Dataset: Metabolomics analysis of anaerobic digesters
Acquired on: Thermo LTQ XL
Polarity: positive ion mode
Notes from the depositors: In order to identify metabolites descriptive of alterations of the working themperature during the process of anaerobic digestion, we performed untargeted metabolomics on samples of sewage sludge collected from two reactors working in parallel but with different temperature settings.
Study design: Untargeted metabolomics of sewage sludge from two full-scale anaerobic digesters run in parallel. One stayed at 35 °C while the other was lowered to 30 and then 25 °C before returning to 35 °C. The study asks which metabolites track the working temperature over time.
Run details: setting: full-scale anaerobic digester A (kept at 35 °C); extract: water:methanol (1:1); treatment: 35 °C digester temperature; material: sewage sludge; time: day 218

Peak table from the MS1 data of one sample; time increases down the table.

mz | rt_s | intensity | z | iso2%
208.557 | 888 | 1.2e4 | - | -
212.086 | 888 | 9.2e3 | - | -
406.202 | 888 | 8.0e3 | - | -
200.033 | 889 | 2.0e4 | - | -
199.941 | 889 | 1.3e4 | - | -
165.109 | 890 | 2.9e5 | - | -
256.946 | 890 | 2.1e4 | - | -
325.073 | 890 | 1.4e4 | - | -
158.000 | 890 | 1.2e4 | - | -
420.280 | 890 | 1.0e4 | - | -
141.005 | 891 | 2.7e4 | - | -
158.986 | 891 | 2.4e4 | - | -
572.941 | 891 | 2.4e4 | - | -
147.112 | 891 | 2.1e4 | - | -
164.171 | 891 | 1.7e4 | - | -
81.988 | 892 | 3.3e4 | - | -
177.007 | 892 | 1.4e4 | - | -
243.287 | 892 | 1.2e4 | - | -
200.014 | 893 | 1.6e4 | - | -
524.306 | 893 | 1.2e4 | - | -
124.095 | 893 | 9.5e3 | - | -
107.030 | 894 | 2.1e4 | - | -
200.042 | 895 | 2.4e4 | - | -
114.091 | 895 | 1.6e4 | - | -
326.066 | 895 | 1.5e4 | - | -
256.940 | 895 | 1.3e4 | - | -
158.000 | 895 | 1.1e4 | - | -
256.951 | 896 | 2.3e4 | - | -
107.031 | 896 | 1.6e4 | - | -
191.022 | 896 | 1.6e4 | - | -
301.984 | 896 | 1.3e4 | - | -
228.493 | 896 | 1.1e4 | - | -
288.116 | 896 | 1.1e4 | - | -
232.928 | 896 | 8.9e3 | - | -
165.013 | 896 | 8.5e3 | - | -
377.006 | 896 | 4.8e4 | - | -
158.984 | 896 | 2.8e4 | - | -
262.041 | 896 | 1.5e4 | - | -
199.001 | 896 | 1.3e4 | - | -
200.005 | 896 | 1.1e4 | - | -
464.306 | 896 | 1.1e4 | - | -
200.019 | 897 | 5.0e4 | - | -
166.114 | 897 | 1.8e4 | - | -
139.990 | 897 | 1.7e4 | - | -
259.060 | 897 | 1.1e4 | - | -
411.320 | 897 | 8.2e3 | - | -
286.118 | 898 | 1.8e4 | - | -
105.042 | 898 | 1.1e4 | - | -
320.523 | 898 | 1.1e4 | - | -
339.971 | 898 | 9.7e3 | - | -
109.076 | 898 | 8.8e3 | - | -
330.897 | 899 | 1.3e4 | - | -
153.090 | 899 | 1.2e4 | - | -
218.974 | 899 | 9.3e3 | - | -
267.171 | 899 | 8.5e3 | - | -
200.063 | 900 | 1.2e4 | - | -
219.012 | 900 | 9.8e3 | - | -
325.070 | 900 | 9.5e3 | - | -
98.975 | 901 | 4.2e4 | - | -
258.971 | 901 | 9.6e3 | - | -
165.109 | 902 | 3.0e5 | - | -
200.014 | 902 | 2.2e4 | - | -
139.991 | 902 | 2.1e4 | - | -
164.118 | 902 | 1.6e4 | - | -
199.982 | 902 | 1.0e4 | - | -
398.989 | 902 | 1.0e4 | - | -
168.122 | 902 | 8.8e3 | - | -
375.250 | 902 | 8.0e3 | - | -
257.967 | 903 | 2.2e4 | - | -
164.121 | 903 | 1.2e4 | - | -
86.517 | 903 | 9.5e3 | - | -
122.964 | 903 | 7.8e3 | - | -
164.106 | 904 | 6.3e4 | - | -
217.049 | 904 | 5.8e4 | - | -
358.013 | 904 | 2.2e4 | - | -
197.955 | 904 | 1.5e4 | - | -
480.280 | 904 | 1.4e4 | - | -
102.033 | 904 | 1.2e4 | - | -
164.124 | 904 | 1.1e4 | - | -
611.355 | 904 | 7.8e3 | - | -
256.952 | 904 | 2.6e4 | - | -
255.989 | 904 | 2.4e4 | - | -
325.073 | 904 | 1.9e4 | - | -
268.103 | 904 | 1.4e4 | - | -
411.322 | 904 | 1.0e4 | - | -
158.002 | 904 | 8.6e3 | - | -
98.975 | 905 | 6.4e4 | - | -
96.921 | 905 | 1.3e4 | - | -
158.012 | 906 | 3.7e5 | - | -
146.093 | 908 | 2.8e4 | - | -
66.150 | 908 | 1.1e4 | - | -
365.970 | 908 | 1.1e4 | - | -
435.252 | 909 | 1.3e4 | - | -
98.975 | 910 | 4.4e4 | - | -
496.956 | 910 | 1.2e4 | - | -
306.264 | 910 | 9.6e3 | - | -
123.091 | 911 | 3.7e5 | - | -
256.973 | 911 | 1.1e5 | - | -
164.106 | 911 | 6.1e4 | - | -
81.987 | 911 | 5.6e4 | - | -
101.071 | 911 | 5.2e4 | - | -
200.018 | 911 | 3.7e4 | - | -
105.042 | 911 | 2.3e4 | - | -
240.015 | 911 | 1.9e4 | - | -
112.895 | 911 | 1.6e4 | - | -
164.095 | 911 | 9.8e3 | - | -
194.720 | 911 | 9.7e3 | - | -
165.109 | 912 | 2.3e5 | - | -
287.116 | 912 | 8.7e4 | - | -
114.091 | 912 | 1.8e4 | - | -
104.107 | 912 | 1.4e4 | - | -
139.992 | 913 | 1.2e4 | - | -
222.026 | 913 | 1.1e4 | - | -
180.978 | 914 | 1.9e5 | - | -
81.520 | 914 | 1.7e4 | - | -
256.948 | 914 | 1.4e4 | - | -
218.974 | 914 | 9.2e3 | - | -
330.336 | 914 | 8.5e3 | - | -
104.107 | 916 | 1.7e4 | - | -
168.122 | 916 | 9.9e3 | - | -
164.107 | 917 | 6.5e4 | - | -
98.975 | 917 | 5.7e4 | - | -
200.019 | 917 | 3.6e4 | - | -
200.042 | 917 | 2.4e4 | - | -
159.999 | 917 | 1.9e4 | - | -
436.944 | 917 | 1.5e4 | - | -
326.068 | 917 | 1.5e4 | - | -
155.154 | 917 | 7.7e3 | - | -
165.109 | 918 | 2.3e5 | - | -
164.106 | 918 | 5.7e4 | - | -
256.939 | 918 | 1.5e4 | - | -
61.047 | 918 | 1.4e4 | - | -
217.105 | 918 | 8.9e3 | - | -
98.000 | 918 | 8.7e3 | - | -
479.276 | 919 | 3.8e4 | - | -
158.986 | 919 | 1.8e4 | - | -
274.274 | 919 | 1.4e4 | - | -
162.989 | 919 | 1.2e4 | - | -
195.122 | 919 | 9.2e3 | - | -
256.956 | 919 | 8.9e3 | - | -
321.131 | 919 | 8.1e3 | - | -
567.328 | 919 | 2.1e4 | - | -
100.112 | 919 | 8.1e3 | - | -
59.047 | 919 | 7.9e3 | - | -
158.012 | 920 | 2.6e5 | - | -
294.929 | 920 | 3.8e4 | - | -
170.128 | 920 | 2.0e4 | - | -
277.477 | 920 | 2.0e4 | - | -
243.287 | 920 | 1.2e4 | - | -
232.928 | 920 | 8.0e3 | - | -
164.102 | 921 | 2.6e4 | - | -
185.021 | 921 | 1.3e4 | - | -
204.141 | 921 | 1.2e4 | - | -
164.121 | 921 | 1.2e4 | - | -
83.060 | 921 | 1.1e4 | - | -
221.021 | 921 | 1.0e4 | - | -
164.116 | 922 | 2.8e4 | - | -
303.068 | 922 | 8.2e3 | - | -
158.012 | 923 | 3.2e5 | - | -
165.113 | 923 | 2.4e5 | - | -
256.973 | 923 | 9.9e4 | - | -
164.103 | 923 | 3.1e4 | - | -
301.984 | 923 | 1.4e4 | - | -
191.022 | 923 | 1.3e4 | - | -
96.921 | 923 | 1.2e4 | - | -
98.965 | 923 | 1.2e4 | - | -
164.118 | 925 | 1.8e4 | - | -
223.010 | 925 | 1.4e4 | - | -
164.120 | 926 | 1.6e4 | - | -
166.114 | 926 | 1.3e4 | - | -
72.879 | 926 | 1.1e4 | - | -
114.893 | 926 | 9.3e3 | - | -
568.331 | 926 | 8.4e3 | - | -
207.158 | 926 | 7.8e3 | - | -
104.107 | 927 | 2.0e4 | - | -
193.143 | 927 | 9.6e3 | - | -
88.075 | 927 | 1.0e5 | - | -
199.001 | 927 | 1.2e4 | - | -
302.305 | 927 | 9.8e3 | - | -
180.987 | 927 | 9.1e3 | - | -
464.306 | 929 | 1.0e4 | - | -
200.019 | 930 | 4.6e4 | - | -
118.086 | 930 | 3.0e4 | - | -
117.113 | 930 | 1.7e4 | - | -
286.120 | 930 | 9.5e3 | - | -
105.042 | 931 | 2.4e4 | - | -
138.938 | 931 | 1.9e4 | - | -
256.946 | 931 | 1.4e4 | - | -
192.052 | 931 | 1.3e4 | - | -
257.967 | 931 | 1.2e4 | - | -
286.108 | 931 | 1.2e4 | - | -
524.305 | 931 | 1.0e4 | - | -
452.918 | 931 | 8.6e3 | - | -
296.927 | 931 | 8.5e3 | - | -
201.026 | 932 | 1.8e5 | - | -
356.472 | 932 | 1.4e4 | - | -
65.019 | 932 | 1.2e4 | - | -
228.001 | 932 | 9.2e3 | - | -
199.941 | 932 | 7.8e3 | - | -
164.106 | 933 | 6.3e4 | - | -
